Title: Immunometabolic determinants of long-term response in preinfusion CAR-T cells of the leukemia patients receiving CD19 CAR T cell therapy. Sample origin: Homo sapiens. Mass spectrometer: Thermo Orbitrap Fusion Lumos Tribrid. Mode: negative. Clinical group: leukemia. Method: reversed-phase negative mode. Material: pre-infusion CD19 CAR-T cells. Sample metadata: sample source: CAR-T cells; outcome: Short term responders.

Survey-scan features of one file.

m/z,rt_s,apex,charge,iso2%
431.1052,74,3.2e5,1,-
435.0452,74,3.0e5,1,67
445.0741,74,2.9e5,1,30
465.9747,74,2.8e5,1,53
455.1029,74,2.4e5,1,-
161.8504,74,1.9e5,-,-
404.1055,74,1.8e5,-,-
385.0997,74,1.3e5,-,-
440.0268,74,1.3e5,-,-
719.2033,74,1.2e5,-,-
503.9488,74,1.2e5,-,-
683.2269,74,1.2e5,-,-
493.0041,74,1.2e5,-,-
555.0040,74,1.1e5,-,-
429.0589,74,1.0e5,-,-
501.9519,74,9.8e4,-,-
409.0974,74,8.8e4,-,-
128.8783,74,8.7e4,-,-
507.0740,74,8.2e4,-,-
421.9710,74,7.1e4,-,-
517.0048,74,6.4e4,-,-
777.1623,74,6.2e4,-,-
513.0613,74,6.0e4,-,-
279.7677,74,5.6e4,-,-
808.2858,74,5.5e4,-,-
113.0247,74,5.4e4,-,-
527.9750,74,5.3e4,-,-
498.9932,74,5.0e4,-,-
178.2935,74,4.4e4,-,-
523.0905,74,4.3e4,-,-
487.9569,74,4.3e4,-,-
202.0994,74,3.4e5,-,-
202.1057,74,1.6e5,-,-
202.4721,74,1.5e5,-,-
152.0027,74,1.1e5,-,-
201.6825,74,1.1e5,-,-
441.0342,74,1.1e5,-,-
255.8226,74,1.0e5,-,-
343.9954,74,7.8e4,-,-
243.7908,74,7.3e4,-,-
277.7709,74,5.7e4,-,-
110.9703,74,5.2e4,-,-
129.8675,74,4.9e4,-,-
127.8706,75,2.8e5,-,-
159.8605,75,2.2e5,-,-
203.8434,75,8.5e4,-,-
172.8682,75,8.4e4,-,-
241.7939,75,7.9e4,-,-
257.8196,75,7.8e4,-,-
211.8311,75,6.4e4,-,-
557.0815,75,6.3e4,-,-
134.8656,75,4.9e4,-,-
114.9344,75,2.7e5,-,-
126.9053,75,2.2e5,-,-
187.8740,75,8.8e4,-,-
123.0089,75,4.4e4,-,-
156.8951,75,4.4e4,-,-
164.9574,76,2.9e5,-,-
112.9995,76,2.6e5,1,-
111.0202,76,1.3e5,-,-
628.0575,77,2.3e5,1,-
135.9024,77,1.3e5,-,-
115.9211,77,1.2e5,-,-
135.0508,77,1.1e5,-,-
658.9873,77,1.0e5,1,-
574.0604,77,7.3e4,-,-
136.9100,77,1.0e5,-,-
189.8710,77,6.3e4,-,-
105.0195,78,5.1e4,-,-
197.9035,78,1.5e5,-,-
241.8924,79,1.7e5,-,-
251.8224,79,6.2e4,-,-
118.9988,79,5.6e4,-,-
218.8175,79,3.1e5,-,-
220.8145,79,2.9e5,-,-
227.8946,79,1.5e5,-,-
222.8115,79,1.1e5,-,-
199.9007,79,5.4e4,-,-
228.8461,79,5.2e4,-,-
207.0506,79,5.0e4,-,-
580.0472,80,9.3e4,1,-
202.0505,81,5.5e4,-,-
136.8948,81,5.4e4,-,-
115.0039,81,9.1e4,-,-
221.9027,81,5.2e4,-,-
114.9343,82,2.4e5,-,-
231.9318,82,8.2e4,-,-
135.9022,82,1.5e5,-,-
127.0152,82,1.5e5,-,-
808.3127,82,6.0e4,-,-
166.0182,84,7.4e4,-,-
352.8542,84,7.1e4,-,-
219.8459,84,5.6e4,-,-
307.8564,84,4.9e4,-,-
394.8913,84,4.6e4,-,-
184.9165,84,4.6e4,-,-
180.9000,85,1.6e5,-,-
146.9237,85,5.2e4,-,-
192.9295,85,5.2e4,-,-
182.8971,86,5.0e4,-,-
202.0580,86,1.6e5,-,-
261.8512,86,9.0e4,-,-
426.0228,86,8.7e4,-,-
146.0461,86,7.7e4,-,-
150.0424,86,6.2e4,-,-
342.8254,86,4.7e4,-,-
256.8468,86,4.4e4,-,-
115.0151,87,4.4e4,-,-
112.9994,87,2.7e5,-,-
123.9466,87,8.4e4,-,-
119.9077,87,7.9e4,-,-
171.9108,87,7.7e4,-,-
421.9465,87,7.5e4,-,-
163.8978,87,7.3e4,-,-
219.8630,87,6.6e4,-,-
391.0167,88,1.2e5,-,-
129.9365,88,9.1e4,-,-
442.9880,88,8.6e4,-,-
126.9051,88,2.0e5,-,-
118.9270,88,1.6e5,-,-
422.9542,88,1.5e5,1,-
380.9878,88,1.3e5,-,-
345.0109,88,1.2e5,-,-
121.0446,88,1.1e5,-,-
275.0887,88,6.7e4,-,-
202.4758,88,6.4e4,-,-
421.0061,88,6.3e4,-,-
402.9695,88,5.5e4,-,-
412.9985,88,5.1e4,-,-
114.9342,89,2.4e5,-,-
286.9607,89,1.8e5,-,-
136.8919,89,1.5e5,-,-
216.8539,89,9.7e4,-,-
202.0518,89,6.7e4,-,-
288.9579,89,6.1e4,-,-
501.0707,89,5.4e4,-,-
135.8949,89,5.3e4,-,-
202.0411,89,5.2e4,-,-
137.8993,89,5.0e4,-,-
207.0439,90,2.6e5,-,-
225.0546,90,1.8e5,-,-
473.2976,90,1.4e5,1,-
351.1766,90,1.3e5,-,-
427.2920,90,1.3e5,1,-
259.0158,90,1.2e5,-,-
124.1220,90,1.0e5,-,-
129.0196,90,9.7e4,-,-
304.1785,90,9.3e4,-,-
215.0256,90,8.8e4,-,-
338.1396,90,8.2e4,-,-
224.0468,90,7.0e4,-,-
420.0989,90,6.7e4,-,-
143.9098,90,6.7e4,-,-
341.1477,90,6.6e4,-,-
103.9203,90,6.3e4,-,-
189.0342,90,5.6e4,-,-
160.8930,90,4.5e4,-,-
336.1310,90,4.3e4,-,-
123.9466,90,3.2e5,-,-
394.1738,90,2.4e5,1,-
269.0446,90,2.2e5,-,-
141.9127,90,2.1e5,-,-
260.0235,90,1.4e5,-,-
100.9337,90,1.2e5,-,-
121.0297,90,8.7e4,-,-
250.9839,90,8.2e4,-,-
416.1559,90,7.0e4,-,-
302.1628,90,6.1e4,-,-
400.1399,90,5.6e4,-,-
353.1722,90,4.8e4,-,-
310.9873,90,4.5e4,-,-
284.9637,91,1.8e5,-,-
248.9870,91,1.2e5,-,-
132.9236,91,1.1e5,-,-
613.1404,91,7.0e4,-,-
321.0162,91,5.1e4,-,-
115.9209,91,2.9e5,-,-
122.8944,91,9.5e4,-,-
114.9341,92,2.4e5,-,-
144.9236,92,1.6e5,-,-
482.1024,92,1.2e5,1,-
122.0250,92,1.2e5,-,-
162.8937,92,6.5e4,-,-
125.8733,92,2.7e5,-,-
113.9889,92,7.8e4,-,-
163.8471,93,7.1e4,-,-
193.8159,94,5.8e4,-,-
115.9206,94,1.6e5,-,-
201.8035,94,6.4e4,-,-
179.8412,94,4.9e4,-,-
226.9785,95,2.8e5,-,-
283.8560,95,2.3e5,-,-
309.9011,95,1.6e5,1,-
285.8530,95,1.6e5,-,-
384.9354,95,1.3e5,-,-
429.8597,95,8.0e4,-,-
231.8849,95,7.9e4,-,-
180.9732,95,7.7e4,-,-
271.8318,95,7.6e4,-,-
303.9137,95,6.9e4,-,-
361.8725,95,5.7e4,-,-
255.8611,95,5.7e4,-,-
355.8378,95,5.4e4,-,-
275.9185,95,5.0e4,-,-
152.9782,95,4.7e4,-,-
257.8578,95,4.5e4,-,-
520.9099,95,4.5e4,-,-
411.8933,95,4.4e4,-,-
154.9740,95,4.3e4,-,-
202.0474,95,4.3e4,-,-
212.9108,95,1.2e5,-,-
333.8775,95,6.8e4,-,-
258.9159,95,5.6e4,-,-
213.9185,95,4.7e4,-,-
715.1022,96,2.4e5,1,-
444.0331,96,2.0e5,-,-
466.0151,96,1.9e5,-,-
485.9741,96,1.5e5,1,-
482.0312,96,1.4e5,-,-
512.9606,96,1.3e5,1,-
202.0994,96,1.2e5,-,-
808.3127,96,1.2e5,-,-
436.0516,96,9.7e4,-,-
458.0336,96,8.7e4,-,-
435.9518,96,8.2e4,-,-
460.0493,96,7.1e4,-,-
368.0380,96,6.5e4,-,-
356.0898,96,5.6e4,-,-
502.9320,96,5.3e4,-,-
202.0962,97,2.1e5,-,-
199.0386,97,2.1e5,-,-
201.6856,97,1.8e5,-,-
202.0581,97,1.7e5,-,-
434.9443,97,1.6e5,-,-
202.4767,97,9.8e4,-,-
116.9321,97,9.6e4,-,-
178.2940,97,9.0e4,-,-
437.9511,97,7.6e4,-,-
116.0355,97,6.6e4,-,-
470.9209,97,5.9e4,1,82
472.0026,97,5.8e4,-,-
467.9632,97,5.6e4,-,-
436.0255,97,5.4e4,-,-
443.9869,97,4.9e4,-,-
580.9484,97,4.7e4,-,-
545.9068,97,4.5e4,-,-
112.9808,98,6.0e4,-,-
202.0548,98,1.3e5,-,-
709.1148,98,7.7e4,-,-
384.0331,99,1.9e5,1,-
461.9762,99,1.5e5,1,13
201.6823,99,9.6e4,-,-
116.9328,99,7.7e4,-,-
202.4712,99,6.3e4,-,-
202.1117,99,4.8e4,-,-
420.0100,99,4.6e4,-,-
116.9332,99,5.2e4,-,-
157.0121,100,2.5e5,-,-
233.9470,100,2.0e5,-,-
188.9496,100,1.5e5,-,-
146.9832,100,1.3e5,-,-
201.0400,100,9.4e4,-,-
223.9182,100,8.7e4,-,-
208.9833,100,7.5e4,-,-
239.9131,100,5.4e4,-,-
217.8833,100,4.3e4,-,-
215.8864,100,2.4e5,-,-
171.9472,100,2.3e5,-,-
159.8603,100,1.9e5,-,-
231.9677,100,1.5e5,-,-
257.8194,100,8.3e4,-,-
144.9596,100,7.7e4,-,-
243.9682,100,6.7e4,-,-
259.8718,100,4.3e4,-,-
148.9803,100,4.3e4,-,-
157.8633,101,3.0e5,-,-
114.9342,101,2.3e5,-,-
127.8704,101,2.0e5,-,-
118.9269,101,1.6e5,-,-
178.9206,101,9.5e4,-,-
255.8224,101,8.6e4,-,-
122.8944,101,7.3e4,-,-
369.0221,103,7.3e4,-,-
129.0195,104,8.2e4,-,-
128.0355,105,1.2e5,-,-
201.6828,106,6.7e4,-,-
202.0472,106,5.9e4,-,-
251.8223,106,5.0e4,-,-
114.9342,107,2.0e5,-,-
219.8627,109,5.9e4,-,-
112.9993,109,2.7e5,-,-
209.8336,109,2.6e5,-,-
241.8923,109,1.3e5,-,-
163.8472,109,8.7e4,-,-
232.9027,109,5.5e4,-,-
342.8252,109,5.0e4,-,-
219.8457,109,4.9e4,-,-
202.0547,110,8.1e4,-,-
227.8945,111,1.2e5,-,-
202.0469,111,4.8e4,-,-
328.0589,111,4.4e4,-,-
306.0768,111,3.4e5,-,-
114.9342,111,2.0e5,-,-
161.8501,111,8.6e4,-,-
192.9293,111,7.9e4,-,-
420.8415,111,7.5e4,-,-
119.9077,111,6.6e4,-,-
461.9762,111,5.7e4,-,-
147.0302,112,5.1e4,-,-
201.6873,112,4.8e4,-,-
102.9489,113,7.7e4,-,-
357.1043,114,2.3e5,-,-
202.0580,114,1.3e5,-,-
352.8540,114,1.4e5,-,-
261.8511,114,1.4e5,-,-
239.9031,114,5.2e4,-,-
233.9310,115,8.6e4,-,-
202.0528,115,7.4e4,-,-
307.8563,116,1.1e5,-,-
129.9365,117,9.6e4,-,-
163.8977,117,6.3e4,-,-
114.0275,117,9.2e4,-,-
113.0212,117,7.3e4,-,-
201.9990,118,7.0e4,-,-
187.0980,119,4.4e4,-,-
134.8950,119,3.2e5,-,-
112.0154,119,3.0e5,-,-
115.9209,119,2.6e5,-,-
393.8878,119,1.2e5,-,-
202.4731,119,1.1e5,-,-
202.0994,119,1.1e5,-,-
321.9076,119,4.8e4,-,-
202.0611,120,3.0e5,-,-
249.9725,120,2.5e5,-,-
177.0349,120,1.9e5,-,-
291.9672,120,1.7e5,-,-
518.9029,120,1.4e5,1,-
285.9307,120,1.2e5,-,-
487.9736,120,1.2e5,1,-
265.9674,120,1.1e5,-,-
136.8921,120,1.1e5,-,-
132.0385,120,1.0e5,-,-
277.9680,120,1.0e5,-,-
187.9729,120,7.4e4,1,-
159.9772,120,7.3e4,-,-
189.9808,120,7.1e4,-,-
253.0041,120,7.1e4,-,-
292.0135,120,6.7e4,-,-
204.9740,120,6.6e4,-,-
221.9774,120,6.3e4,-,-
563.9686,120,5.9e4,1,-
239.9437,120,5.8e4,-,-
248.9647,120,5.8e4,-,-
315.0046,120,5.6e4,-,-
541.9867,120,5.4e4,1,-
565.9168,120,5.0e4,-,-
456.0102,120,3.0e5,1,7
247.9569,120,2.7e5,-,-
496.9212,120,2.7e5,1,-
435.0619,120,2.6e5,1,-
316.9526,120,2.1e5,1,15
165.9877,120,1.9e5,-,-
217.0272,120,1.8e5,-,-
345.9341,120,1.6e5,-,-
442.0145,120,1.4e5,1,-
443.0033,120,1.4e5,-,-
176.0286,120,1.2e5,-,-
144.9906,120,1.1e5,-,-
151.0555,120,1.1e5,-,-
285.0149,120,1.1e5,-,-
662.0448,120,1.1e5,1,-
447.0178,120,1.0e5,-,-
289.9682,120,9.9e4,-,-
684.0264,120,9.4e4,1,-
263.0329,120,9.2e4,-,-
543.9350,120,9.0e4,1,-
337.9525,120,8.1e4,-,-
692.9738,120,8.1e4,1,-
202.1121,120,8.0e4,-,-
161.9929,120,7.6e4,-,-
457.0442,120,7.6e4,-,-
468.9999,120,7.0e4,-,-
400.0197,120,6.5e4,-,-
714.9562,120,6.1e4,1,-
532.8980,120,6.0e4,1,-
470.4656,120,6.0e4,2,-
513.0056,120,5.9e4,-,-
594.8980,120,5.5e4,-,-
372.4392,120,5.5e4,2,-
133.0448,120,5.3e4,-,-
499.9296,120,4.9e4,-,-
631.1143,120,4.7e4,-,-
422.0018,120,4.4e4,-,-
186.9861,120,4.4e4,-,-
292.9562,121,7.5e4,-,-
412.0738,121,5.9e4,-,-
129.0196,121,9.8e4,-,-
133.9978,121,4.8e4,-,-
112.9994,122,2.5e5,-,-
127.0151,122,1.5e5,-,-
